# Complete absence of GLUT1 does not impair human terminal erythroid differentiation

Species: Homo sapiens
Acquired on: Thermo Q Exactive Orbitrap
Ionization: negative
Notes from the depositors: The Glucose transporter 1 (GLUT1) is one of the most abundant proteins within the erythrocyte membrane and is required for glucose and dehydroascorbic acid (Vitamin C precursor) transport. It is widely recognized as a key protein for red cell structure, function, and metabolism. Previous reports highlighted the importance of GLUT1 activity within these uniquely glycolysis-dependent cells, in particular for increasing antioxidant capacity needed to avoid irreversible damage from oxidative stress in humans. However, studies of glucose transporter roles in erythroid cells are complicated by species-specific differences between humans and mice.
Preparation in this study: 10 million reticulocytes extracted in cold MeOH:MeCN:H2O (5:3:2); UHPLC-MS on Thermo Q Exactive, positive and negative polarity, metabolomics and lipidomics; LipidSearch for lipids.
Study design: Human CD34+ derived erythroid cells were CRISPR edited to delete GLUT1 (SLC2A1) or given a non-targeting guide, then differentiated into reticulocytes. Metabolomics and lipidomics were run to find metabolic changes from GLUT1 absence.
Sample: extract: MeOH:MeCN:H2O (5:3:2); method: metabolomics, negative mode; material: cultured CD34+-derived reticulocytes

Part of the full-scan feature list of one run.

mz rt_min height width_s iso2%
266.8619 0.04 1.8e3 10 -
100.0025 0.07 3.6e3 3 -
151.0501 0.07 1.6e3 6 -
99.0072 0.07 1.8e3 4 -
174.8600 0.07 1.6e3 5 -
196.9092 0.07 1.5e3 4 -
162.9667 0.08 5.9e3 2 -
109.0280 0.08 1.3e3 3 -
224.9154 0.09 1.2e3 4 -
817.1587 0.10 1.6e3 5 -
266.9413 0.10 1.6e3 21 -
184.9150 0.10 1.3e3 7 -
134.9717 0.11 8.9e3 3 -
261.0254 0.11 2.2e3 17 -
818.1587 0.11 1.8e3 5 -
134.0346 0.11 1.3e3 6 -
122.0233 0.12 5.1e3 4 -
99.0072 0.12 2.6e3 3 -
147.0188 0.12 1.9e3 27 -
220.1463 0.12 1.5e3 5 -
150.9467 0.12 1.5e3 4 -
114.9872 0.12 1.2e3 8 -
387.0972 0.12 1.2e3 5 -
118.9254 0.13 5.8e3 5 -
120.8953 0.13 1.9e3 19 -
141.0696 0.13 1.4e3 13 -
108.0201 0.13 1.4e3 7 -
655.1591 0.15 2.2e3 27 -
445.0844 0.15 1.5e3 6 -
346.0556 0.15 1.3e3 7 -
298.0468 0.16 1.5e3 7 -
134.9717 0.17 1.0e4 7 -
118.9254 0.17 5.6e3 3 -
197.0035 0.17 1.8e3 19 -
168.9983 0.17 1.7e3 10 -
176.8867 0.17 1.6e3 8 -
156.9073 0.17 1.2e3 6 -
230.0454 0.18 2.1e3 14 -
351.2028 0.18 1.8e3 25 -
155.0450 0.18 1.6e3 7 -
164.0342 0.18 1.4e3 8 -
110.0345 0.18 1.3e3 3 -
729.1782 0.19 3.6e3 7 -
125.0594 0.19 1.6e3 10 -
156.9962 0.19 1.6e3 15 -
246.9295 0.19 1.5e3 15 -
153.0909 0.19 1.5e3 11 -
262.9073 0.19 1.4e3 9 -
126.9036 0.19 2.3e3 9 -
199.0968 0.19 1.7e3 10 -
99.0072 0.20 1.6e3 4 -
171.0264 0.20 1.5e3 13 -
171.0142 0.20 1.4e3 6 -
234.9754 0.20 1.3e3 4 -
668.1421 0.20 1.3e3 8 -
362.8912 0.21 1.8e3 21 -
228.0298 0.21 1.6e3 27 -
217.8534 0.21 1.4e3 10 -
128.9582 0.21 1.3e3 16 -
176.8832 0.22 1.4e3 11 -
684.1737 0.22 1.4e3 14 -
122.0233 0.23 4.3e3 5 -
159.9781 0.23 1.4e3 5 -
377.0038 0.24 2.0e3 16 -
314.9687 0.24 1.6e3 15 -
138.9862 0.24 1.6e3 19 -
320.8612 0.24 1.3e3 4 -
141.0293 0.25 1.3e3 4 -
162.9668 0.25 9.9e3 5 -
138.0183 0.25 8.4e3 13 -
118.9254 0.25 6.9e3 4 -
152.8854 0.25 4.0e3 3 -
194.9878 0.25 2.4e3 17 -
173.9938 0.25 2.3e3 16 -
99.0072 0.25 2.2e3 3 -
220.9358 0.25 1.7e3 6 -
172.8886 0.25 1.5e3 10 -
158.0811 0.25 1.5e3 19 -
206.9282 0.25 1.5e3 6 -
170.0448 0.25 1.5e3 4 -
135.0493 0.25 1.3e3 7 -
88.0025 0.25 1.3e3 8 -
271.8611 0.25 1.3e3 5 -
288.8875 0.26 1.6e3 8 -
227.1648 0.26 1.5e3 11 -
193.0862 0.26 1.5e3 6 -
206.9492 0.26 1.2e3 5 -
128.0033 0.27 1.9e3 14 -
234.9754 0.27 1.6e3 11 -
216.0542 0.27 1.6e3 16 -
178.9783 0.27 1.4e3 15 -
99.0072 0.28 2.0e3 7 -
160.9377 0.28 2.0e3 14 -
164.9628 0.28 1.4e3 4 -
138.0183 0.29 1.1e4 14 -
134.9717 0.29 9.0e3 11 -
119.0335 0.29 1.8e3 7 -
156.9421 0.29 1.8e3 16 -
130.0577 0.29 1.5e3 8 -
387.0973 0.29 1.4e3 14 -
392.9381 0.29 1.4e3 4 -
205.9732 0.29 1.4e3 4 -
416.8990 0.29 1.3e3 11 -
172.8850 0.29 1.3e3 4 -
152.9769 0.30 4.0e3 18 -
112.0026 0.30 1.7e3 8 -
139.0751 0.30 1.3e3 4 -
168.9720 0.30 2.1e3 14 -
671.0998 0.30 1.9e3 23 -
156.9897 0.30 1.7e3 11 -
206.9283 0.30 1.7e3 6 -
140.9846 0.30 1.5e3 8 -
141.0544 0.30 1.4e3 5 -
264.9518 0.30 1.3e3 11 -
507.1210 0.31 2.8e3 19 -
238.8844 0.31 1.6e3 19 -
125.0230 0.31 1.6e3 20 -
196.8942 0.31 1.3e3 8 -
150.8884 0.32 1.4e4 9 -
162.9669 0.32 8.8e3 9 -
118.8983 0.32 6.6e3 2 -
132.9221 0.32 5.0e3 4 -
74.9922 0.32 3.6e3 14 -
304.9641 0.32 2.6e3 11 -
191.1069 0.32 2.0e3 17 -
216.0171 0.32 1.8e3 6 -
256.9127 0.32 1.8e3 13 -
731.1768 0.32 1.5e3 9 -
175.8877 0.32 1.5e3 16 -
150.0549 0.32 1.5e3 7 -
818.1595 0.32 1.4e3 4 -
122.0233 0.33 6.0e3 6 -
84.0269 0.33 3.4e3 20 -
213.0551 0.33 1.8e3 23 -
108.0201 0.33 1.3e3 4 -
153.0910 0.33 1.3e3 7 -
300.9528 0.33 1.2e3 11 -
179.8593 0.34 1.6e3 5 -
231.0214 0.34 1.6e3 15 -
163.0390 0.34 1.4e3 13 -
171.0265 0.34 1.3e3 5 -
85.0028 0.35 1.7e3 9 -
241.0622 0.35 1.2e3 11 -
118.9254 0.36 6.1e3 8 -
180.9571 0.36 3.3e3 6 -
137.0343 0.36 2.2e3 6 -
445.0847 0.36 2.1e3 15 -
156.9073 0.36 1.8e3 5 -
144.0654 0.36 1.7e3 11 -
97.0280 0.36 1.6e3 10 -
352.9455 0.36 1.6e3 11 -
266.8619 0.36 1.4e3 15 -
118.0396 0.36 2.0e3 19 -
224.0319 0.36 2.0e3 11 -
177.8590 0.36 1.7e3 11 -
151.0501 0.36 1.6e3 3 -
144.0735 0.36 1.5e3 6 -
290.9244 0.36 1.3e3 5 -
158.0892 0.37 2.3e3 21 -
172.1413 0.37 1.3e3 7 -
817.1578 0.38 1.8e3 3 -
893.1557 0.39 1.3e3 4 -
116.0420 0.40 1.6e3 5 -
227.1650 0.40 1.5e3 6 -
125.0957 0.40 1.5e3 7 -
207.9444 0.40 1.2e3 5 -
125.0342 0.41 2.4e3 2 -
239.0771 0.41 2.1e3 5 -
97.0392 0.41 1.5e3 11 -
157.9200 0.41 1.5e3 8 -
211.1332 0.41 1.5e3 9 -
284.8672 0.41 1.4e3 6 -
297.2433 0.41 1.4e3 7 -
212.8488 0.41 1.3e3 7 -
84.9891 0.42 2.5e4 7 -
132.9221 0.42 3.0e3 4 -
142.0190 0.42 1.8e3 5 -
264.9259 0.42 1.6e3 10 -
156.9897 0.42 1.3e3 5 -
115.0386 0.42 1.3e4 29 -
162.9669 0.42 9.2e3 5 -
130.9822 0.42 5.0e3 24 -
87.0184 0.42 3.1e3 15 -
99.0072 0.42 2.9e3 3 -
126.0547 0.42 1.7e3 12 -
120.8954 0.42 1.7e3 4 -
196.0477 0.42 1.7e3 3 -
126.9036 0.42 1.7e3 9 -
184.9150 0.42 1.5e3 6 -
140.9846 0.42 1.5e3 6 -
684.1719 0.42 1.3e3 5 -
258.9421 0.42 1.3e3 7 -
172.9932 0.43 1.5e4 31 -
158.9774 0.43 9.0e3 22 -
129.0030 0.43 1.8e3 5 -
156.9638 0.43 1.7e3 3 -
463.1134 0.43 1.7e3 8 -
231.0215 0.43 1.6e3 6 -
168.9983 0.43 1.5e3 5 -
139.9093 0.43 1.5e3 5 -
